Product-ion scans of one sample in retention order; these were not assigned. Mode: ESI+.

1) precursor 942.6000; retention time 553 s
397.2113/100%;
573.3977/41%;
291.2328/33%;
133.0866/29%;
942.6017/27%;
398.2146/26%;
177.1115/19%;
447.2571/19%;
574.4005/16%;
441.2375/16%

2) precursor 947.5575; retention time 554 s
947.5579/100%;
398.2129/4%;
397.2126/3%;
291.2324/2%;
399.2181/2%;
133.0865/1%;
574.3983/1%;
103.0745/1%;
573.3991/1%;
943.6031/1%

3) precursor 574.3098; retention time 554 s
116.0168/100%;
543.2663/82%;
445.1938/66%;
347.1776/45%;
299.0490/24%;
544.2690/24%;
403.2402/21%;
571.4125/21%;
487.2071/20%;
259.1686/20%

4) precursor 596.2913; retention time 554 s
596.2911/100%;
497.2760/8%;
315.1768/2%;
498.2810/2%;
442.2108/1%;
123.0889/1%;
441.2149/1%;
431.3280/1%;
137.9976/1%;
481.2938/1%

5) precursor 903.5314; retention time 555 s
903.5312/100%;
397.2121/3%;
398.2148/3%;
403.2300/1%;
399.2171/1%;
291.2313/1%;
530.3742/1%;
247.2077/1%;
529.3693/1%;
900.5808/1%

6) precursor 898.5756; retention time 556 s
397.2114/100%;
529.3723/47%;
403.2323/33%;
291.2316/31%;
133.0865/27%;
398.2147/23%;
247.2057/20%;
530.3758/17%;
177.1129/16%;
165.0913/16%

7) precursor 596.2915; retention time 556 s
315.1779/100%;
596.2910/69%;
316.1808/19%;
497.2799/9%;
453.3033/7%;
317.1805/7%;
217.1218/4%;
167.0820/4%;
593.3672/4%;
124.0869/3%

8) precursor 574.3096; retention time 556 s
116.0161/100%;
571.4099/50%;
242.9885/47%;
403.2313/38%;
543.2623/36%;
572.4013/35%;
147.1173/33%;
445.1928/31%;
537.3061/29%;
544.2681/28%

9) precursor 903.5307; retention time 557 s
903.5318/100%;
398.2140/3%;
397.2105/3%;
530.3733/2%;
133.0853/2%;
529.3709/1%;
291.2317/1%;
292.2327/1%;
404.2339/1%;
399.2156/1%

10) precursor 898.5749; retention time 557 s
397.2111/100%;
529.3717/60%;
291.2315/42%;
403.2324/37%;
133.0864/29%;
398.2137/29%;
165.0911/22%;
247.2061/21%;
530.3757/18%;
898.5743/18%

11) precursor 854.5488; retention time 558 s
397.2115/100%;
359.2056/52%;
485.3461/52%;
291.2311/30%;
165.0911/25%;
398.2138/25%;
133.0861/17%;
486.3491/16%;
441.2373/16%;
177.1119/15%

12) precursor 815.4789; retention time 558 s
815.4788/100%;
103.0758/2%;
315.1796/2%;
316.1831/1%;
398.2111/1%;
133.0854/1%;
317.1873/1%;
165.0918/1%;
463.3023/1%;
539.2947/1%

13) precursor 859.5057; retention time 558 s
859.5062/100%;
398.2148/2%;
486.3475/2%;
397.2101/2%;
360.2100/1%;
359.2069/1%;
133.0868/1%;
485.3492/1%;
165.0906/1%;
399.2150/1%

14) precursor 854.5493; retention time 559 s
397.2116/100%;
485.3458/62%;
359.2057/62%;
291.2320/32%;
133.0862/23%;
398.2146/23%;
165.0911/22%;
486.3492/19%;
177.1119/19%;
247.2056/16%

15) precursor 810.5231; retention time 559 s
315.1804/100%;
397.2111/91%;
441.3190/51%;
165.0913/26%;
133.0868/23%;
398.2155/21%;
442.3242/19%;
291.2306/18%;
316.1837/17%;
247.2049/17%

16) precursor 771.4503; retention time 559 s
771.4531/100%;
103.0751/4%;
147.1001/4%;
151.0849/2%;
195.1105/2%;
593.3157/2%;
173.0982/2%;
191.1255/1%;
495.2822/1%;
117.0901/1%

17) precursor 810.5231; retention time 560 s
315.1801/100%;
397.2112/93%;
441.3196/53%;
291.2307/25%;
316.1848/24%;
165.0913/23%;
398.2148/21%;
133.0863/20%;
121.0647/18%;
209.1181/16%

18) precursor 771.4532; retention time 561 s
771.4541/100%;
271.1522/1%;
593.3130/1%;
419.2740/1%;
151.0849/1%;
103.0770/1%;
398.2141/1%;
348.1791/1%

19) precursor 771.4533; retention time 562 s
771.4543/100%;
593.3141/1%;
103.0764/1%;
406.1861/1%;
594.3304/1%;
348.1844/1%;
133.0866/1%;
397.2136/1%;
173.0961/1%;
407.1848/1%

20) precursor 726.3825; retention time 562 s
103.0759/100%;
147.1016/44%;
355.0664/31%;
147.0470/26%;
173.0980/25%;
723.4545/20%;
191.1314/18%;
151.0842/17%;
297.1218/16%;
726.3865/14%

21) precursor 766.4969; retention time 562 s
397.2123/100%;
271.1537/89%;
398.2141/28%;
397.2924/28%;
165.0907/20%;
121.0651/19%;
272.1573/15%;
209.1161/15%;
103.0760/14%;
123.0801/13%

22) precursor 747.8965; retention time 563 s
147.1010/100%;
103.0750/94%;
397.2135/77%;
271.1534/68%;
151.0852/49%;
173.0981/41%;
165.0927/40%;
297.1235/36%;
129.0704/35%;
133.0841/27%

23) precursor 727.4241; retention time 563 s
727.4269/100%;
103.0759/20%;
147.1007/6%;
151.0851/6%;
173.0985/4%;
149.0453/3%;
407.2235/3%;
133.0855/3%;
189.0929/3%;
299.0586/3%

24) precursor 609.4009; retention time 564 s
609.4004/100%;
103.0748/7%;
147.1026/5%;
148.1045/3%;
607.3835/3%;
451.2521/3%;
299.0604/3%;
147.0539/3%;
507.3512/3%;
495.2727/2%

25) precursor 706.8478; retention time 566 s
706.8484/100%;
103.0757/16%;
151.0855/13%;
147.1018/8%;
173.0966/5%;
319.1703/4%;
355.0703/4%;
407.2305/4%;
117.0921/3%;
124.0885/3%

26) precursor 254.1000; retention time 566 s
172.0971/100%;
87.0446/88%;
173.0971/20%;
120.0799/16%;
112.0798/16%;
88.0499/13%;
196.0677/12%;
118.0543/12%;
155.0707/12%;
170.0910/11%

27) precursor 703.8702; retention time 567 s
103.0760/100%;
147.1020/43%;
173.0979/32%;
151.0844/26%;
355.0695/25%;
225.0448/23%;
149.0456/23%;
147.0482/22%;
145.0686/21%;
419.2236/21%

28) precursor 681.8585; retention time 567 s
103.0759/100%;
123.0912/60%;
149.0447/43%;
151.0844/38%;
147.1021/37%;
299.0654/33%;
173.0985/32%;
355.0703/31%;
225.0423/31%;
271.1440/26%

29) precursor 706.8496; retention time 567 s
706.8497/100%;
103.0750/14%;
147.1027/9%;
151.0830/7%;
299.0611/5%;
173.0975/4%;
641.3253/4%;
123.0910/4%;
195.1111/4%;
147.0491/3%

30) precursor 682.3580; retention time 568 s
103.0758/100%;
147.1027/55%;
123.0917/36%;
355.0713/33%;
147.0483/30%;
151.0865/27%;
149.0450/24%;
407.2288/22%;
225.0419/21%;
641.3239/20%

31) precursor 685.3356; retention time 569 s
685.3354/100%;
103.0759/13%;
147.1005/6%;
151.0841/5%;
123.0904/4%;
149.0448/4%;
683.4390/4%;
407.2179/4%;
225.0468/3%;
239.0979/3%

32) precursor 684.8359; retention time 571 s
684.8368/100%;
103.0759/16%;
147.1019/6%;
407.2223/5%;
149.0457/5%;
173.0980/4%;
681.5046/4%;
319.1718/4%;
151.0814/4%;
237.0772/4%

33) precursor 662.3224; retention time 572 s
662.3220/100%;
103.0763/13%;
403.2292/6%;
149.0434/3%;
359.2672/3%;
225.0457/3%;
147.1033/3%;
299.0622/3%;
167.0545/3%;
389.2151/2%

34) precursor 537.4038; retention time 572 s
359.2694/100%;
149.0719/27%;
360.2704/22%;
123.0810/20%;
481.3395/17%;
150.0736/6%;
482.3453/5%;
361.2729/5%;
151.0869/3%;
124.0839/3%

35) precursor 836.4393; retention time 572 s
103.0753/100%;
147.1031/44%;
147.0461/23%;
207.0859/20%;
299.0611/17%;
836.4415/17%;
359.0272/16%;
104.0805/15%;
163.0610/15%;
173.0951/15%

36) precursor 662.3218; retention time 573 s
662.3220/100%;
103.0755/15%;
124.0866/6%;
359.2719/5%;
451.2554/4%;
147.1039/4%;
149.0449/3%;
403.2315/3%;
147.0640/3%;
89.0595/3%

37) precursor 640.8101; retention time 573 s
640.8106/100%;
103.0754/16%;
149.0438/8%;
147.1008/5%;
363.1977/4%;
389.2137/3%;
147.0430/3%;
246.1252/3%;
101.0695/3%;
221.0852/3%

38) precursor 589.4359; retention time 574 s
586.4069/100%;
589.4404/71%;
411.2992/70%;
587.4075/59%;
219.1743/49%;
123.0817/45%;
534.3835/25%;
533.3702/25%;
192.1391/23%;
177.1271/22%

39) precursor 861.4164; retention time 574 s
861.4232/100%;
103.0754/31%;
147.1030/12%;
859.5013/11%;
151.0843/8%;
407.2199/7%;
451.2528/7%;
859.0054/7%;
363.2037/7%;
299.0548/6%

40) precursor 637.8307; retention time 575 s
103.0758/100%;
147.1021/37%;
149.0448/27%;
237.0804/19%;
355.0719/18%;
221.0860/18%;
225.0405/17%;
239.0927/17%;
147.0473/17%;
299.0599/16%

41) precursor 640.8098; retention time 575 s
640.8092/100%;
103.0755/14%;
167.0591/4%;
407.2261/4%;
237.0800/4%;
151.0849/4%;
149.0472/3%;
599.2137/2%;
451.2637/2%;
597.2357/2%

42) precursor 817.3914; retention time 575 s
817.3926/100%;
103.0755/13%;
147.1025/5%;
814.4339/4%;
815.4368/3%;
207.0867/2%;
225.0426/2%;
671.3270/2%;
363.1995/2%;
147.0497/2%

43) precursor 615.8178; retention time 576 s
103.0749/100%;
147.1011/37%;
149.0450/37%;
163.0594/24%;
147.0650/24%;
345.1906/23%;
239.0928/22%;
249.0772/22%;
319.1742/21%;
355.0672/20%

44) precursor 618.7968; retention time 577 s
618.7963/100%;
540.0056/49%;
477.9892/16%;
558.0154/16%;
475.9924/10%;
103.0757/10%;
393.9678/8%;
415.9741/8%;
455.9901/7%;
149.0439/7%

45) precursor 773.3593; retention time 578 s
773.3593/100%;
103.0756/6%;
147.1015/5%;
770.4042/3%;
149.0435/2%;
771.4000/2%;
299.0608/1%;
104.0804/1%;
147.0530/1%;
283.0514/1%

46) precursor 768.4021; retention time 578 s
103.0757/100%;
147.1023/47%;
768.4008/40%;
299.0608/40%;
149.0449/31%;
207.0872/17%;
237.0814/17%;
147.0479/16%;
281.0504/15%;
191.0734/15%

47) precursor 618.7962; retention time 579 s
618.7966/100%;
540.0059/65%;
477.9878/33%;
558.0137/29%;
455.9863/19%;
475.9920/18%;
393.9705/16%;
413.9766/15%;
415.9710/14%;
103.0757/8%

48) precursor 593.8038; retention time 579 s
103.0755/100%;
149.0447/78%;
123.0805/62%;
167.0533/47%;
147.0651/42%;
239.0941/40%;
225.0461/35%;
399.3011/35%;
521.3671/34%;
147.1015/33%

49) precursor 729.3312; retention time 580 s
729.3318/100%;
103.0754/2%;
147.0460/1%;
147.1025/1%;
301.0632/1%;
727.3765/1%;
726.3717/1%;
283.0480/1%;
314.0948/1%;
207.0939/1%

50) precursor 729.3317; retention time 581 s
729.3312/100%;
103.0761/5%;
147.1010/3%;
726.4284/2%;
237.0807/2%;
133.0823/1%;
149.0726/1%;
241.0371/1%;
727.3771/1%;
123.0895/1%

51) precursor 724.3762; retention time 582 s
103.0762/100%;
147.1024/52%;
299.0611/46%;
147.0472/37%;
311.0977/31%;
149.0457/30%;
407.2258/20%;
146.0934/19%;
281.1044/19%;
225.0446/19%

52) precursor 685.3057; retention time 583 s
685.3062/100%;
103.0747/2%;
147.1044/1%;
250.0864/1%;
123.0896/1%;
150.0463/1%;
239.0738/1%;
101.0715/1%;
411.2974/1%;
312.1025/1%

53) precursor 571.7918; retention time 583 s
103.0748/100%;
149.0459/68%;
225.0424/51%;
373.2842/39%;
355.0679/30%;
147.0639/26%;
239.0941/26%;
363.1980/25%;
319.1694/24%;
237.0794/24%

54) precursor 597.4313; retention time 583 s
315.1778/100%;
316.1811/26%;
597.4325/17%;
317.1805/6%;
123.0837/3%;
112.0514/3%;
149.0513/3%;
595.4337/3%

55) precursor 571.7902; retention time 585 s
149.0476/100%;
103.0740/70%;
299.0603/45%;
147.1030/43%;
373.2865/41%;
319.1709/40%;
124.0893/39%;
569.4429/37%;
374.2845/32%;
239.0942/30%

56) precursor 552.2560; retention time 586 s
271.1507/100%;
552.2553/68%;
373.2835/18%;
272.1520/13%;
147.1014/7%;
103.0753/7%;
374.2847/5%;
149.0472/5%;
219.1748/5%;
319.1731/5%

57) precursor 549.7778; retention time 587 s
373.2829/100%;
271.1527/83%;
103.0754/78%;
149.0714/37%;
374.2873/30%;
123.0817/23%;
149.0448/22%;
221.0829/21%;
167.0547/19%;
479.1903/19%

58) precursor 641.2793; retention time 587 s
641.2791/100%;
638.4376/7%;
219.1749/4%;
639.4442/4%;
359.2079/3%;
220.1789/3%;
487.3721/2%;
497.3111/2%;
173.0004/2%;
313.0888/2%

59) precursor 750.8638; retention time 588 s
750.8649/100%;
748.9374/32%;
748.4384/31%;
103.0753/18%;
237.0800/11%;
147.1000/8%;
225.0443/8%;
133.0880/6%;
147.0464/6%;
320.1819/6%

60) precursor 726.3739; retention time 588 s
103.0760/100%;
147.1010/63%;
237.0792/36%;
724.0276/24%;
724.3584/24%;
275.1474/22%;
159.0996/19%;
319.1704/18%;
465.2316/18%;
309.2785/18%

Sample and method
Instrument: maXis
Study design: Background analysis of catchall buccal swabs, run without human sample material, to characterise chemical background from the swab itself. Swab extracts and zero-volume injections were analysed by positive-mode LC-MS/MS.
Run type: blank
Method: C18 reversed phase, positive mode, LC-MS/MS, maXis Impact
Title: Swab background analysis of catchall buccal swabs
Tags: Swab background
